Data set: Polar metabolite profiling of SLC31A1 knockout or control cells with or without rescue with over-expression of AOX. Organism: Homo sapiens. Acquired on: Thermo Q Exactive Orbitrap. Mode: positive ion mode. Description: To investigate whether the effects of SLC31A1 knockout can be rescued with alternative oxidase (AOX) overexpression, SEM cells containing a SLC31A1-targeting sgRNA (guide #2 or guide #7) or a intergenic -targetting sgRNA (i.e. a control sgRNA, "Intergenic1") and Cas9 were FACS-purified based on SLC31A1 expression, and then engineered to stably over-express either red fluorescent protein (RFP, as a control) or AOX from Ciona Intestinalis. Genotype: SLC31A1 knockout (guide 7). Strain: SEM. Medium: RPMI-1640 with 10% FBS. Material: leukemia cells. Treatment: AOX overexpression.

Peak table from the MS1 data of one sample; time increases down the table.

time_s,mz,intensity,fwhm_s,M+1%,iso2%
340,119.083,6.1e4,15,-,-
340,175.090,5.7e4,31,-,-
340,257.113,5.2e4,47,-,-
340,198.043,3.4e4,10,-,-
342,138.116,3.0e5,46,-,-
342,259.092,2.1e5,27,-,-
342,118.120,6.1e4,19,-,-
342,118.092,5.7e4,13,-,-
342,138.122,4.7e4,16,-,-
342,830.902,4.1e4,15,-,-
342,114.055,4.0e4,53,-,-
342,317.133,3.6e4,15,-,-
343,196.108,1.5e5,34,-,-
343,118.090,1.1e5,18,-,-
343,206.066,1.1e5,59,-,-
343,175.108,7.8e4,57,-,-
343,367.004,5.6e4,47,-,-
343,721.501,5.0e4,9,-,-
343,302.134,3.1e4,18,-,-
345,365.090,1.0e5,57,-,-
345,118.083,9.5e4,6,-,-
345,89.997,9.0e4,10,-,-
345,813.969,7.5e4,22,-,-
345,316.121,6.5e4,53,-,-
345,91.107,6.4e4,18,-,-
345,154.074,6.0e4,25,-,-
345,214.180,5.6e4,15,-,-
345,233.102,4.7e4,15,-,-
345,371.314,4.5e4,10,-,-
345,288.089,4.2e4,13,-,-
346,132.107,9.5e4,25,-,-
346,172.116,6.2e4,103,-,-
346,133.099,5.7e4,43,-,-
346,215.074,5.1e4,40,-,-
346,393.290,5.1e4,10,-,-
346,149.060,3.9e4,12,-,-
346,132.061,3.7e4,9,-,-
348,197.092,1.3e5,38,-,-
348,275.070,9.8e4,16,-,-
348,221.092,9.5e4,59,-,-
348,203.082,5.4e4,44,-,-
348,303.081,4.3e4,16,-,-
348,267.145,4.1e4,16,-,-
348,192.138,3.6e4,22,-,-
349,210.061,6.6e4,24,-,-
349,380.166,6.0e4,12,-,-
349,175.110,5.6e4,15,-,-
349,193.061,5.3e4,24,-,-
351,200.103,1.2e5,35,-,-
351,319.065,1.1e5,47,-,-
352,131.082,3.5e5,54,-,-
352,190.071,1.5e5,35,-,-
352,113.071,1.3e5,50,-,-
352,299.123,5.9e4,47,-,-
352,116.071,5.6e4,41,-,-
352,195.088,5.2e4,52,-,-
352,212.165,4.8e4,58,-,-
354,130.159,3.2e5,38,-,-
354,225.087,1.5e5,26,-,-
354,253.082,1.5e5,28,-,-
354,433.329,9.3e4,170,-,-
354,185.101,6.5e4,26,-,-
354,193.134,5.3e4,44,-,-
355,247.166,1.6e5,102,-,-
355,203.093,9.7e4,15,-,-
355,284.124,6.8e4,60,-,-
355,120.071,5.8e4,22,-,-
355,352.014,5.1e4,12,-,-
355,235.081,5.0e4,28,-,-
355,160.097,4.5e4,13,-,-
355,319.093,3.8e4,21,-,-
357,160.060,1.8e5,50,-,-
357,390.119,1.2e5,41,-,-
357,185.165,1.0e5,32,-,-
357,202.180,5.5e4,66,-,-
357,207.124,5.5e4,40,-,-
357,254.012,5.2e4,62,-,-
357,275.124,5.0e4,62,-,-
357,198.149,4.5e4,18,-,-
357,215.139,3.5e4,18,-,-
357,152.082,3.5e4,9,-,-
357,185.056,3.0e4,13,-,-
358,120.062,1.3e5,29,-,-
358,102.051,1.3e5,13,-,-
358,320.077,1.1e5,40,-,-
358,102.083,8.5e4,31,-,-
358,159.092,7.9e4,22,-,-
358,144.081,7.2e4,18,-,-
358,205.082,5.3e4,49,-,-
358,142.074,5.1e4,72,-,-
358,375.091,4.0e4,22,-,-
359,120.061,1.4e5,38,-,-
359,204.100,1.1e5,19,-,-
359,113.023,8.6e4,28,-,-
359,155.075,6.2e4,25,-,-
359,120.101,5.9e4,44,-,-
359,248.150,5.4e4,18,-,-
359,193.143,5.0e4,66,-,-
359,94.065,3.9e4,9,-,-
361,272.135,1.7e5,21,-,-
